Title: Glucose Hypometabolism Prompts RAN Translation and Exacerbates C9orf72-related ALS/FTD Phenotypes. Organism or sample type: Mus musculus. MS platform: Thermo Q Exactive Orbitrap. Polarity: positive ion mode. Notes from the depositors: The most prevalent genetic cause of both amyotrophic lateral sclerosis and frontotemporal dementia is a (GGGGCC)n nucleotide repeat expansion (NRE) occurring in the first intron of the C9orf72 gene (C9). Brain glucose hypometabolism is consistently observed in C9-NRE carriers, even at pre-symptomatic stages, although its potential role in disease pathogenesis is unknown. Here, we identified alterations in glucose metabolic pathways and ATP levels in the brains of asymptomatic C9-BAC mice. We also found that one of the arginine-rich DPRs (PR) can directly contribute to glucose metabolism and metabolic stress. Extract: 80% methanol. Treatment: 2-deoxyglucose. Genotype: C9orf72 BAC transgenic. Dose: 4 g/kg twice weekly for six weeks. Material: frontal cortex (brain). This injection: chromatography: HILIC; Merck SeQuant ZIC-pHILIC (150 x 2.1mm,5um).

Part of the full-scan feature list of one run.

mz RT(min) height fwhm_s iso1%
824.220 7.14 1.9e5 8 65
622.673 7.14 1.3e5 8 -
175.071 7.14 1.3e5 13 -
480.174 7.14 1.2e5 5 -
138.027 7.14 8.8e4 9 -
288.227 7.14 7.6e4 7 -
174.123 7.18 4.3e5 13 -
556.141 7.18 2.1e5 9 -
488.133 7.20 4.7e5 9 44
690.180 7.20 2.5e5 8 62
622.172 7.20 2.2e5 9 -
554.164 7.20 2.1e5 11 65
206.160 7.20 1.5e5 24 -
234.155 7.20 1.2e5 18 -
114.127 7.20 1.1e5 51 -
103.063 7.20 9.4e4 6 -
247.095 7.20 9.1e4 25 -
795.722 7.20 4.6e4 11 -
91.063 7.22 3.5e5 13 -
266.133 7.22 3.0e5 12 -
227.085 7.22 2.4e5 7 -
246.130 7.22 1.8e5 12 -
486.157 7.22 1.6e5 7 -
412.136 7.22 1.1e5 13 -
288.081 7.22 9.1e4 6 -
211.087 7.22 8.5e4 6 -
459.636 7.22 4.8e4 7 -
486.657 7.22 4.2e4 5 -
144.056 7.24 5.4e5 10 -
288.114 7.24 4.8e5 23 -
278.096 7.24 4.0e5 7 27
172.024 7.24 2.9e5 15 -
139.017 7.24 2.4e5 17 -
325.596 7.24 2.3e5 8 -
344.159 7.24 1.9e5 17 -
268.112 7.24 1.9e5 14 -
289.122 7.24 1.5e5 20 -
200.045 7.24 1.4e5 11 -
344.128 7.24 1.2e5 8 -
178.129 7.24 8.4e4 20 -
210.088 7.26 4.2e5 11 24
176.127 7.26 3.8e5 13 -
133.063 7.26 2.7e5 15 -
136.542 7.26 1.2e5 10 -
173.060 7.26 1.1e5 8 -
166.107 7.26 1.1e5 14 -
284.109 7.26 1.1e5 8 -
435.129 7.26 1.0e5 6 31
110.060 7.26 9.6e4 11 -
127.050 7.26 6.8e4 10 -
133.081 7.28 2.6e5 15 -
180.044 7.28 2.4e5 14 -
218.575 7.28 2.1e5 7 -
212.070 7.28 1.7e5 7 -
174.127 7.28 1.2e5 76 -
152.547 7.28 1.1e5 10 -
205.039 7.28 1.0e5 11 -
188.061 7.28 8.2e4 8 -
337.106 7.28 8.2e4 7 -
349.167 7.28 6.5e4 18 -
339.059 7.28 6.4e4 11 -
291.060 7.28 6.1e4 8 -
172.031 7.30 5.4e5 19 17
231.039 7.30 4.8e5 23 -
181.039 7.30 3.7e5 11 -
358.117 7.30 2.6e5 7 39
290.109 7.30 1.7e5 10 -
367.122 7.30 1.6e5 7 -
234.076 7.30 1.5e5 34 -
90.069 7.30 1.4e5 8 -
231.051 7.30 8.6e4 13 -
366.078 7.30 7.4e4 5 -
413.151 7.30 6.8e4 5 -
294.139 7.32 3.0e5 12 -
233.584 7.32 1.7e5 8 -
135.091 7.32 1.4e5 29 -
453.143 7.32 1.4e5 8 -
166.097 7.32 1.2e5 75 -
225.094 7.32 9.1e4 5 -
192.128 7.32 8.3e4 11 -
164.143 7.32 8.2e4 32 -
347.126 7.32 7.6e4 10 -
130.050 7.34 5.6e5 12 -
272.065 7.34 4.0e5 25 -
116.070 7.34 3.8e5 15 -
155.043 7.34 2.7e5 25 -
272.594 7.34 1.8e5 8 -
167.051 7.34 1.4e5 8 -
160.036 7.34 1.2e5 7 -
155.105 7.34 1.1e5 19 -
224.579 7.34 9.4e4 7 -
216.088 7.34 9.1e4 6 -
200.034 7.34 7.4e4 15 -
198.168 7.34 6.1e4 55 -
316.095 7.34 5.6e4 13 -
329.621 7.34 5.6e4 6 -
215.062 7.34 5.5e4 24 -
115.069 7.34 5.5e4 10 -
197.077 7.34 5.1e4 6 -
567.196 7.34 4.4e4 8 -
248.087 7.36 3.9e5 6 -
257.096 7.36 3.2e5 22 -
239.082 7.36 3.1e5 9 -
296.109 7.36 2.2e5 11 -
145.049 7.36 1.8e5 12 -
295.146 7.36 1.4e5 11 -
155.041 7.36 1.3e5 10 -
155.037 7.36 1.3e5 21 -
730.164 7.36 1.2e5 12 25
303.082 7.36 1.2e5 16 -
305.114 7.36 9.8e4 10 -
263.588 7.36 9.7e4 6 -
155.094 7.36 9.6e4 5 -
112.048 7.36 8.0e4 11 -
84.044 7.36 7.6e4 12 -
163.073 7.36 6.2e4 5 -
364.107 7.36 5.9e4 6 -
85.039 7.36 5.0e4 8 -
127.086 7.38 2.4e5 18 -
146.069 7.38 8.5e4 10 -
124.039 7.38 7.9e4 36 -
385.025 7.38 6.9e4 9 -
267.055 7.38 3.7e4 10 -
201.038 7.40 5.4e5 12 -
116.045 7.40 4.4e5 24 -
141.065 7.40 3.5e5 4 -
164.107 7.40 3.3e5 18 18
300.114 7.40 7.3e4 20 -
393.114 7.40 6.9e4 11 -
99.055 7.40 4.8e4 9 -
203.036 7.40 4.6e4 7 -
182.080 7.40 3.4e4 24 -
217.104 7.42 4.2e5 18 -
347.138 7.42 1.4e5 7 -
191.138 7.42 1.3e5 11 -
196.107 7.42 1.2e5 9 -
186.061 7.42 1.1e5 12 -
390.135 7.42 9.2e4 9 -
157.071 7.42 8.3e4 17 -
216.078 7.42 8.0e4 17 -
273.069 7.42 5.2e4 11 -
205.118 7.42 4.2e4 10 -
224.127 7.42 3.4e4 17 -
315.091 7.44 4.0e5 17 -
575.246 7.44 1.2e5 14 -
125.107 7.44 8.2e4 24 -
221.135 7.44 8.1e4 11 -
217.096 7.44 7.6e4 13 -
150.091 7.44 7.2e4 21 -
335.189 7.44 6.4e4 14 -
507.168 7.44 6.2e4 12 -
285.155 7.44 5.9e4 14 -
187.057 7.44 4.4e4 7 -
759.218 7.44 4.1e4 16 -
553.263 7.44 3.7e4 9 -
125.090 7.44 3.5e4 20 -
90.091 7.46 4.2e5 16 -
278.132 7.46 1.0e5 14 -
162.112 7.46 9.9e4 21 -
177.035 7.46 5.8e4 11 -
226.143 7.46 5.4e4 24 -
186.112 7.46 4.7e4 20 -
259.111 7.46 3.7e4 9 -
228.231 7.46 3.6e4 32 -
259.100 7.46 3.6e4 9 -
174.098 7.48 1.9e5 15 -
316.222 7.48 9.3e4 11 -
271.144 7.48 9.2e4 32 -
220.176 7.48 8.8e4 12 -
146.081 7.48 6.4e4 20 -
488.223 7.48 5.3e4 11 -
212.148 7.48 4.1e4 23 -
117.003 7.48 3.6e4 10 -
128.082 7.48 3.5e4 27 -
365.126 7.50 1.4e5 15 18
173.091 7.50 9.4e4 22 -
313.042 7.50 8.1e4 16 -
162.008 7.50 4.4e4 19 -
510.205 7.50 4.3e4 20 -
169.071 7.50 4.1e4 9 -
213.159 7.50 4.0e4 22 -
115.050 7.50 3.4e4 22 -
445.106 7.50 3.4e4 10 -
258.107 7.52 2.8e5 16 -
139.080 7.52 1.5e5 35 -
126.066 7.52 1.5e5 16 -
428.148 7.52 4.5e4 10 -
267.133 7.52 3.5e4 5 -
146.018 7.52 3.4e4 17 -
88.112 7.54 2.3e5 20 -
222.097 7.54 8.7e4 21 -
248.169 7.54 8.1e4 28 -
145.985 7.54 3.9e4 16 -
154.086 7.54 3.8e4 34 -
223.052 7.54 3.7e4 24 -
236.135 7.57 7.6e4 14 -
337.160 7.57 6.8e4 11 -
226.047 7.57 5.6e4 26 -
142.063 7.57 4.8e4 9 -
262.981 7.57 4.4e4 7 -
